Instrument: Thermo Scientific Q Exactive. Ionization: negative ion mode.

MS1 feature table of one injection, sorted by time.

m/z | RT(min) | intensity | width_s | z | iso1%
364.123 | 8.86 | 1.8e5 | 11 | - | -
138.019 | 8.87 | 4.4e5 | 2 | - | -
143.107 | 8.87 | 3.6e5 | 12 | - | -
171.139 | 8.87 | 2.8e5 | 314 | - | -
239.059 | 8.87 | 1.2e5 | 23 | - | -
142.066 | 8.87 | 1.2e5 | 22 | - | -
303.080 | 8.88 | 8.3e5 | 9 | 1 | 11
444.203 | 8.88 | 1.3e5 | 4 | - | -
88.040 | 8.88 | 6.6e5 | 3 | - | -
322.077 | 8.88 | 6.5e5 | 12 | 1 | 10
101.060 | 8.88 | 3.5e5 | 3 | - | -
300.106 | 8.88 | 2.8e5 | 8 | - | -
325.011 | 8.88 | 1.2e5 | 6 | - | -
244.082 | 8.89 | 1.4e5 | 9 | - | -
276.061 | 8.89 | 6.2e5 | 9 | 1 | 13
445.199 | 8.89 | 4.7e5 | 6 | 1 | 23
459.195 | 8.89 | 1.8e5 | 6 | - | -
334.020 | 8.89 | 1.4e5 | 9 | - | -
303.029 | 8.90 | 6.1e5 | 10 | - | -
346.015 | 8.90 | 1.1e5 | 10 | - | -
439.219 | 8.90 | 3.0e5 | 7 | 1 | 16
321.080 | 8.90 | 1.8e5 | 11 | - | -
244.099 | 8.91 | 1.3e5 | 12 | - | -
217.999 | 8.92 | 8.7e5 | 6 | - | -
202.988 | 8.92 | 1.2e5 | 4 | - | -
140.962 | 8.92 | 1.1e5 | 6 | - | -
217.996 | 8.95 | 2.5e5 | 3 | - | -
141.070 | 8.95 | 1.1e5 | 7 | - | -
164.005 | 8.95 | 7.3e5 | 4 | - | -
92.928 | 8.96 | 3.4e5 | 3 | - | -
101.060 | 8.97 | 3.4e5 | 8 | - | -
281.248 | 8.97 | 3.3e5 | 1 | - | -
285.085 | 8.97 | 1.7e5 | 22 | - | -
181.073 | 8.98 | 1.1e5 | 10 | - | -
224.027 | 8.98 | 1.1e5 | 24 | - | -
74.024 | 8.99 | 1.1e5 | 8 | - | -
116.050 | 9.00 | 3.5e5 | 24 | - | -
194.045 | 9.00 | 1.9e5 | 9 | - | -
261.041 | 9.00 | 1.8e5 | 23 | - | -
203.176 | 9.00 | 1.2e5 | 12 | - | -
247.078 | 9.01 | 1.2e5 | 25 | - | -
202.991 | 9.02 | 1.2e5 | 12 | - | -
164.003 | 9.02 | 8.6e5 | 7 | - | -
138.019 | 9.03 | 4.4e5 | 6 | - | -
115.040 | 9.03 | 4.4e5 | 6 | - | -
165.068 | 9.03 | 2.7e5 | 24 | - | -
92.928 | 9.04 | 4.0e5 | 29 | - | -
199.037 | 9.05 | 4.1e5 | 7 | - | -
130.039 | 9.05 | 3.7e5 | 7 | - | -
246.074 | 9.05 | 8.8e5 | 28 | - | -
351.132 | 9.05 | 1.6e5 | 19 | - | -
200.048 | 9.05 | 1.4e5 | 25 | - | -
306.083 | 9.05 | 1.3e5 | 24 | - | -
158.061 | 9.06 | 2.5e5 | 24 | - | -
73.029 | 9.07 | 5.1e5 | 2 | 1 | 5
260.059 | 9.07 | 3.1e5 | 30 | 1 | 13
259.129 | 9.08 | 1.1e5 | 8 | - | -
138.019 | 9.09 | 4.5e5 | 2 | - | -
119.050 | 9.09 | 1.2e5 | 25 | - | -
329.151 | 9.09 | 1.2e5 | 21 | - | -
208.934 | 9.09 | 3.6e5 | 29 | - | -
222.030 | 9.09 | 2.9e5 | 28 | - | -
166.075 | 9.09 | 2.5e5 | 24 | - | -
325.088 | 9.09 | 1.7e5 | 26 | - | -
164.139 | 9.10 | 8.4e5 | 20 | 1 | 9
73.029 | 9.10 | 4.6e5 | 3 | - | -
101.061 | 9.10 | 3.0e5 | 8 | - | -
235.953 | 9.11 | 2.7e5 | 29 | - | -
164.136 | 9.12 | 5.5e5 | 9 | - | -
138.019 | 9.12 | 4.7e5 | 2 | - | -
134.047 | 9.12 | 4.4e5 | 7 | - | -
236.004 | 9.12 | 1.2e5 | 33 | - | -
138.019 | 9.14 | 4.3e5 | 2 | - | -
115.040 | 9.14 | 4.1e5 | 3 | - | -
122.975 | 9.14 | 2.2e5 | 39 | - | -
210.931 | 9.14 | 1.4e5 | 29 | - | -
134.047 | 9.16 | 3.8e5 | 3 | - | -
74.024 | 9.16 | 1.2e5 | 4 | - | -
437.213 | 9.16 | 2.5e5 | 6 | - | -
130.133 | 9.17 | 5.2e5 | 4 | - | -
164.141 | 9.17 | 2.9e5 | 5 | - | -
140.963 | 9.17 | 1.2e5 | 27 | - | -
130.136 | 9.18 | 4.3e5 | 4 | - | -
137.035 | 9.19 | 3.8e5 | 2 | - | -
249.098 | 9.19 | 1.2e5 | 7 | - | -
253.031 | 9.19 | 1.1e5 | 30 | - | -
121.944 | 9.21 | 1.9e5 | 85 | - | -
138.019 | 9.22 | 4.6e5 | 4 | - | -
164.002 | 9.22 | 4.9e5 | 8 | - | -
217.998 | 9.22 | 1.2e5 | 4 | - | -
302.106 | 9.23 | 3.4e5 | 20 | 1 | 13
271.047 | 9.23 | 3.0e5 | 13 | - | -
74.024 | 9.23 | 2.1e5 | 7 | - | -
144.045 | 9.23 | 1.4e5 | 47 | - | -
182.929 | 9.23 | 1.1e5 | 28 | - | -
93.046 | 9.23 | 3.9e5 | 3 | - | -
317.148 | 9.23 | 2.2e5 | 20 | - | -
137.035 | 9.24 | 7.4e5 | 6 | - | -
152.996 | 9.24 | 1.6e5 | 7 | - | -
119.035 | 9.25 | 6.8e5 | 31 | 1 | 6
138.019 | 9.25 | 5.0e5 | 3 | - | -
260.023 | 9.25 | 1.9e5 | 9 | - | -
73.029 | 9.26 | 4.3e5 | 3 | - | -
226.012 | 9.26 | 1.9e5 | 30 | - | -
209.949 | 9.27 | 5.0e5 | 29 | 1 | 15
94.925 | 9.27 | 2.3e5 | 14 | - | -
160.842 | 9.28 | 3.7e5 | 25 | - | -
167.013 | 9.28 | 1.9e5 | 8 | - | -
164.836 | 9.28 | 1.2e5 | 16 | - | -
85.999 | 9.29 | 5.7e5 | 26 | - | -
101.061 | 9.29 | 3.1e5 | 12 | - | -
74.024 | 9.30 | 2.4e5 | 1 | - | -
141.070 | 9.30 | 1.2e5 | 18 | - | -
130.051 | 9.32 | 6.3e5 | 6 | 1 | 8
180.981 | 9.32 | 1.6e5 | 7 | - | -
119.947 | 9.33 | 5.4e5 | 85 | - | -
173.004 | 9.33 | 3.9e5 | 26 | - | -
215.103 | 9.33 | 2.8e5 | 8 | - | -
74.024 | 9.33 | 2.7e5 | 13 | - | -
232.068 | 9.33 | 1.2e5 | 28 | - | -
117.019 | 9.34 | 2.4e5 | 44 | - | -
166.051 | 9.34 | 1.1e5 | 25 | - | -
224.165 | 9.35 | 4.4e5 | 21 | - | -
278.000 | 9.35 | 1.8e5 | 25 | - | -
100.004 | 9.36 | 1.2e5 | 97 | - | -
139.984 | 9.36 | 1.4e5 | 15 | - | -
141.071 | 9.36 | 1.2e5 | 3 | - | -
138.019 | 9.37 | 5.1e5 | 156 | - | -
103.040 | 9.37 | 2.9e5 | 28 | - | -
116.972 | 9.38 | 2.4e5 | 69 | - | -
131.042 | 9.38 | 1.4e5 | 7 | - | -
250.981 | 9.38 | 1.3e5 | 19 | - | -
167.065 | 9.38 | 1.3e5 | 15 | - | -
221.030 | 9.38 | 1.1e5 | 15 | - | -
162.839 | 9.38 | 3.4e5 | 25 | - | -
124.984 | 9.38 | 2.8e5 | 19 | - | -
175.001 | 9.38 | 1.8e5 | 25 | - | -
196.025 | 9.38 | 1.4e5 | 21 | - | -
140.963 | 9.38 | 1.2e5 | 8 | - | -
143.991 | 9.38 | 1.1e5 | 10 | - | -
85.999 | 9.39 | 5.5e5 | 2 | - | -
265.074 | 9.39 | 1.9e5 | 90 | - | -
196.994 | 9.39 | 1.8e5 | 23 | - | -
165.022 | 9.39 | 1.4e5 | 13 | - | -
73.029 | 9.39 | 4.4e5 | 2 | - | -
215.065 | 9.39 | 2.6e5 | 11 | - | -
121.014 | 9.40 | 1.2e5 | 16 | - | -
83.025 | 9.40 | 5.2e5 | 43 | - | -
154.947 | 9.40 | 1.4e5 | 26 | - | -
164.004 | 9.41 | 2.0e5 | 5 | - | -
156.990 | 9.42 | 5.7e5 | 75 | - | -
283.163 | 9.42 | 5.3e5 | 11 | 1 | 16
142.020 | 9.42 | 4.4e5 | 87 | - | -
217.003 | 9.42 | 3.5e5 | 34 | - | -
200.023 | 9.42 | 2.5e5 | 24 | - | -
286.088 | 9.42 | 1.9e5 | 11 | - | -
164.140 | 9.42 | 1.7e5 | 4 | - | -
343.172 | 9.42 | 1.7e5 | 9 | - | -
215.014 | 9.42 | 1.7e5 | 13 | - | -
336.148 | 9.42 | 1.5e5 | 11 | - | -
338.164 | 9.42 | 1.1e5 | 9 | - | -
250.111 | 9.42 | 8.0e5 | 12 | 1 | 12
168.066 | 9.42 | 3.1e5 | 22 | - | -
202.025 | 9.42 | 2.9e5 | 28 | - | -
172.957 | 9.42 | 2.5e5 | 29 | - | -
272.099 | 9.44 | 3.6e5 | 18 | 1 | 19
122.033 | 9.44 | 2.1e5 | 391 | - | -
120.016 | 9.44 | 1.5e5 | 21 | - | -
203.023 | 9.44 | 3.8e5 | 33 | - | -
87.020 | 9.44 | 1.8e5 | 14 | - | -
164.137 | 9.44 | 1.6e5 | 3 | - | -
131.137 | 9.44 | 1.3e5 | 4 | - | -
77.015 | 9.45 | 1.3e5 | 8 | - | -
334.093 | 9.45 | 1.1e5 | 6 | - | -
85.999 | 9.45 | 5.7e5 | 23 | - | -
102.019 | 9.45 | 2.3e5 | 7 | - | -
145.025 | 9.46 | 2.3e5 | 7 | - | -
191.019 | 9.46 | 1.9e5 | 34 | - | -
190.035 | 9.46 | 1.8e5 | 13 | - | -
99.008 | 9.46 | 1.7e5 | 29 | - | -
173.008 | 9.46 | 1.5e5 | 29 | - | -
106.041 | 9.46 | 1.1e5 | 1 | - | -
322.069 | 9.47 | 4.4e5 | 9 | - | -
199.055 | 9.47 | 2.6e5 | 11 | - | -
321.130 | 9.47 | 1.1e5 | 13 | - | -
142.998 | 9.47 | 2.1e5 | 37 | - | -
103.003 | 9.47 | 1.7e5 | 39 | - | -
313.086 | 9.47 | 1.5e5 | 5 | - | -
88.004 | 9.48 | 2.6e5 | 10 | - | -
203.103 | 9.48 | 2.3e5 | 5 | - | -
244.130 | 9.48 | 1.7e5 | 6 | - | -
183.988 | 9.48 | 1.6e5 | 7 | - | -
237.211 | 9.48 | 1.2e5 | 2 | - | -
143.071 | 9.48 | 1.2e5 | 343 | - | -
224.067 | 9.48 | 1.2e5 | 10 | - | -
111.008 | 9.48 | 1.1e5 | 27 | - | -
196.061 | 9.48 | 4.9e5 | 9 | 1 | 10
185.022 | 9.48 | 4.6e5 | 6 | - | -
298.160 | 9.48 | 1.1e5 | 7 | - | -
116.035 | 9.49 | 4.5e5 | 5 | - | -
286.140 | 9.49 | 1.4e5 | 6 | - | -
317.048 | 9.49 | 3.4e5 | 6 | - | -
259.119 | 9.49 | 1.8e5 | 6 | - | -
145.061 | 9.49 | 1.1e5 | 8 | - | -
158.020 | 9.50 | 4.1e5 | 6 | - | -
173.081 | 9.50 | 3.9e5 | 7 | - | -
101.061 | 9.50 | 3.4e5 | 6 | - | -
126.019 | 9.50 | 3.1e5 | 9 | - | -
475.189 | 9.50 | 1.8e5 | 5 | - | -
319.094 | 9.50 | 1.5e5 | 7 | - | -
217.083 | 9.50 | 1.5e5 | 6 | - | -
206.049 | 9.50 | 1.4e5 | 5 | - | -
177.040 | 9.50 | 1.3e5 | 7 | - | -
351.112 | 9.50 | 1.2e5 | 8 | - | -
139.051 | 9.50 | 1.2e5 | 7 | - | -
132.030 | 9.50 | 1.1e5 | 6 | - | -
261.028 | 9.50 | 5.6e5 | 6 | - | -
196.072 | 9.50 | 4.7e5 | 6 | - | -
221.066 | 9.50 | 4.5e5 | 6 | 1 | 10
116.035 | 9.50 | 4.4e5 | 3 | - | -
344.098 | 9.50 | 4.0e5 | 6 | - | -
99.045 | 9.50 | 2.6e5 | 6 | - | -
105.019 | 9.50 | 2.3e5 | 6 | - | -
145.050 | 9.50 | 1.8e5 | 6 | - | -
211.039 | 9.50 | 1.1e5 | 6 | - | -
265.032 | 9.50 | 1.1e5 | 6 | - | -
131.035 | 9.50 | 1.1e5 | 8 | - | -
144.030 | 9.51 | 7.6e5 | 9 | - | -
175.024 | 9.51 | 5.5e5 | 7 | - | -
279.094 | 9.51 | 3.6e5 | 6 | - | -
215.067 | 9.51 | 2.4e5 | 6 | - | -
294.094 | 9.51 | 2.1e5 | 7 | - | -
171.066 | 9.51 | 2.1e5 | 7 | - | -
250.067 | 9.51 | 2.0e5 | 6 | - | -
497.171 | 9.51 | 2.0e5 | 6 | 1 | 20
259.073 | 9.51 | 1.9e5 | 7 | - | -
203.067 | 9.51 | 1.7e5 | 6 | - | -
108.029 | 9.51 | 1.7e5 | 9 | - | -
206.030 | 9.51 | 1.5e5 | 6 | - | -
575.142 | 9.51 | 1.3e5 | 5 | - | -
287.034 | 9.51 | 1.2e5 | 5 | - | -
230.114 | 9.51 | 1.1e5 | 6 | - | -
350.109 | 9.52 | 7.5e5 | 7 | - | -
173.093 | 9.52 | 4.7e5 | 7 | - | -
115.040 | 9.52 | 4.6e5 | 30 | - | -
306.040 | 9.52 | 3.4e5 | 6 | - | -
165.019 | 9.52 | 2.9e5 | 6 | 1 | 16
188.075 | 9.52 | 2.4e5 | 6 | - | -
127.076 | 9.52 | 1.2e5 | 13 | - | -
164.139 | 9.52 | 1.1e5 | 13 | - | -
112.040 | 9.52 | 1.4e5 | 9 | - | -
238.089 | 9.52 | 1.2e5 | 6 | - | -
181.028 | 9.53 | 2.8e5 | 6 | - | -
158.939 | 9.53 | 2.0e5 | 9 | - | -
96.960 | 9.53 | 1.7e5 | 16 | - | -
454.197 | 9.53 | 1.5e5 | 4 | - | -
333.043 | 9.53 | 1.4e5 | 5 | - | -
187.097 | 9.53 | 1.4e5 | 7 | - | -
242.078 | 9.54 | 5.1e5 | 30 | 1 | 14
436.969 | 9.54 | 1.2e5 | 3 | - | -
199.969 | 9.54 | 4.7e5 | 8 | - | -
357.109 | 9.54 | 2.4e5 | 14 | - | -
230.103 | 9.54 | 1.2e5 | 5 | - | -
130.036 | 9.54 | 1.1e5 | 3 | - | -
295.050 | 9.55 | 2.8e5 | 9 | - | -
132.900 | 9.56 | 2.0e5 | 12 | - | -
137.892 | 9.56 | 1.6e5 | 9 | - | -
297.046 | 9.56 | 1.1e5 | 9 | - | -
227.067 | 9.56 | 1.2e5 | 9 | - | -
73.029 | 9.57 | 5.0e5 | 11 | - | -
156.001 | 9.57 | 1.2e5 | 105 | - | -
194.905 | 9.57 | 1.9e5 | 9 | - | -
74.024 | 9.57 | 1.5e5 | 2 | - | -
76.970 | 9.58 | 1.9e5 | 22 | - | -
153.868 | 9.58 | 1.9e5 | 19 | - | -
117.928 | 9.58 | 1.5e5 | 10 | - | -
135.894 | 9.59 | 4.5e5 | 12 | - | -
284.167 | 9.59 | 1.1e5 | 12 | - | -
132.093 | 9.59 | 4.6e5 | 32 | - | -
131.139 | 9.59 | 2.1e5 | 4 | - | -
99.926 | 9.59 | 1.5e5 | 14 | - | -
170.079 | 9.60 | 1.8e5 | 20 | - | -
155.865 | 9.60 | 1.2e5 | 19 | - | -
131.084 | 9.61 | 8.6e5 | 36 | - | -
173.056 | 9.61 | 3.0e5 | 15 | - | -
261.181 | 9.62 | 4.7e5 | 13 | - | -
157.123 | 9.62 | 5.3e5 | 318 | - | -
73.029 | 9.62 | 5.2e5 | 4 | 1 | 3
268.122 | 9.62 | 3.3e5 | 17 | - | -
344.057 | 9.62 | 1.1e5 | 8 | - | -
94.925 | 9.63 | 2.5e5 | 4 | - | -
87.045 | 9.63 | 2.5e5 | 20 | - | -
131.043 | 9.64 | 2.2e5 | 4 | - | -
190.043 | 9.64 | 1.4e5 | 15 | - | -
106.041 | 9.64 | 1.1e5 | 2 | - | -
221.990 | 9.65 | 8.3e5 | 13 | - | -
143.107 | 9.65 | 4.0e5 | 246 | - | -
173.004 | 9.65 | 3.6e5 | 35 | - | -
175.001 | 9.65 | 1.4e5 | 27 | - | -
236.105 | 9.65 | 1.3e5 | 35 | - | -
329.152 | 9.65 | 1.2e5 | 43 | - | -
283.163 | 9.65 | 6.5e5 | 15 | - | -
115.076 | 9.65 | 3.5e5 | 121 | - | -
101.061 | 9.65 | 3.4e5 | 5 | - | -
250.111 | 9.65 | 1.4e5 | 16 | - | -
196.994 | 9.65 | 1.1e5 | 30 | - | -
343.053 | 9.66 | 6.7e5 | 13 | - | -
188.046 | 9.66 | 4.1e5 | 17 | - | -
73.029 | 9.66 | 5.3e5 | 2 | - | -
74.024 | 9.67 | 1.3e5 | 4 | 1 | 10
131.139 | 9.67 | 1.9e5 | 3 | - | -
227.201 | 9.67 | 1.1e5 | 180 | - | -
267.090 | 9.69 | 1.5e5 | 75 | - | -
228.064 | 9.70 | 1.5e5 | 23 | - | -
116.928 | 9.71 | 5.8e5 | 2 | - | -
184.927 | 9.71 | 1.8e5 | 27 | - | -
106.041 | 9.71 | 1.1e5 | 1 | - | -
279.232 | 9.73 | 1.7e5 | 2 | - | -
101.061 | 9.74 | 3.5e5 | 6 | - | -
94.925 | 9.74 | 3.4e5 | 10 | - | -
208.934 | 9.75 | 2.3e5 | 25 | - | -
74.024 | 9.77 | 1.1e5 | 8 | - | -
76.970 | 9.78 | 1.8e5 | 29 | - | -
131.043 | 9.78 | 1.7e5 | 5 | - | -
83.025 | 9.78 | 3.6e5 | 6 | - | -
235.072 | 9.78 | 1.1e5 | 24 | - | -
156.990 | 9.80 | 3.4e5 | 3 | - | -
115.040 | 9.82 | 3.9e5 | 2 | 1 | 8
164.058 | 9.82 | 1.1e5 | 19 | - | -
135.030 | 9.83 | 2.7e5 | 45 | - | -
187.097 | 9.83 | 1.3e5 | 8 | - | -
128.035 | 9.83 | 3.1e5 | 14 | - | -
350.109 | 9.83 | 1.8e5 | 17 | - | -
92.928 | 9.84 | 5.3e5 | 26 | - | -
94.925 | 9.85 | 3.6e5 | 4 | - | -
205.050 | 9.85 | 1.2e5 | 25 | - | -
74.024 | 9.85 | 1.1e5 | 3 | - | -
282.084 | 9.87 | 4.9e5 | 35 | - | -
87.009 | 9.89 | 1.8e5 | 21 | - | -
101.024 | 9.90 | 2.5e5 | 9 | - | -
145.050 | 9.90 | 1.4e5 | 13 | - | -
74.024 | 9.90 | 1.1e5 | 2 | - | -
115.040 | 9.90 | 3.9e5 | 8 | - | -
130.037 | 9.90 | 2.5e5 | 1 | - | -
101.061 | 9.92 | 3.6e5 | 19 | - | -
94.925 | 9.92 | 3.4e5 | 9 | - | -
119.947 | 9.93 | 6.0e5 | 25 | - | -
87.045 | 9.93 | 2.3e5 | 4 | - | -
121.944 | 9.93 | 2.0e5 | 28 | - | -
73.029 | 9.97 | 5.1e5 | 19 | 1 | 5
129.092 | 9.97 | 2.1e5 | 311 | - | -
131.139 | 9.97 | 1.2e5 | 2 | - | -
279.232 | 9.97 | 1.1e5 | 1 | - | -
115.040 | 9.98 | 4.1e5 | 3 | - | -
182.930 | 9.99 | 3.6e5 | 28 | - | -
211.946 | 9.99 | 3.2e5 | 28 | - | -
101.024 | 9.99 | 2.3e5 | 3 | - | -
105.989 | 10.03 | 2.8e5 | 4 | - | -
87.045 | 10.03 | 2.3e5 | 8 | - | -
115.040 | 10.04 | 3.5e5 | 4 | - | -
128.035 | 10.04 | 3.1e5 | 6 | - | -
79.957 | 10.05 | 3.6e5 | 2 | - | -
281.248 | 10.05 | 2.7e5 | 1 | - | -
279.232 | 10.05 | 2.3e5 | 1 | - | -
181.966 | 10.06 | 3.9e5 | 10 | - | -
183.963 | 10.07 | 1.4e5 | 9 | - | -
418.000 | 10.08 | 2.0e5 | 8 | - | -
328.962 | 10.08 | 1.3e5 | 8 | - | -
235.953 | 10.09 | 1.6e5 | 35 | - | -
74.024 | 10.09 | 1.1e5 | 3 | - | -
73.029 | 10.11 | 5.0e5 | 6 | - | -
156.990 | 10.11 | 3.1e5 | 9 | - | -
85.999 | 10.12 | 5.5e5 | 22 | - | -
124.051 | 10.12 | 5.2e5 | 4 | - | -
128.071 | 10.12 | 2.1e5 | 48 | - | -
543.014 | 10.12 | 1.3e5 | 7 | - | -
272.999 | 10.12 | 1.3e5 | 32 | - | -
286.978 | 10.12 | 1.2e5 | 29 | - | -
124.051 | 10.15 | 6.7e5 | 3 | - | -
277.083 | 10.15 | 1.8e5 | 14 | - | -
131.138 | 10.15 | 1.4e5 | 6 | - | -
521.032 | 10.16 | 1.9e5 | 9 | - | -
85.999 | 10.16 | 5.2e5 | 3 | - | -
115.040 | 10.16 | 3.9e5 | 5 | - | -
123.963 | 10.17 | 7.4e5 | 4 | - | -
187.003 | 10.17 | 1.9e5 | 34 | - | -
499.050 | 10.17 | 2.5e5 | 10 | 1 | 13
129.056 | 10.18 | 3.1e5 | 317 | - | -
150.022 | 10.18 | 1.3e5 | 17 | - | -
115.040 | 10.19 | 3.9e5 | 2 | - | -
119.976 | 10.19 | 2.8e5 | 5 | - | -
73.029 | 10.19 | 5.0e5 | 1 | - | -
128.035 | 10.20 | 3.2e5 | 10 | - | -
125.004 | 10.21 | 2.1e5 | 29 | - | -
356.171 | 10.21 | 1.3e5 | 65 | - | -
81.953 | 10.22 | 1.3e5 | 22 | - | -
125.006 | 10.23 | 4.2e5 | 36 | - | -
119.976 | 10.23 | 3.5e5 | 3 | - | -
251.017 | 10.23 | 1.5e5 | 21 | - | -
101.061 | 10.24 | 3.2e5 | 7 | - | -
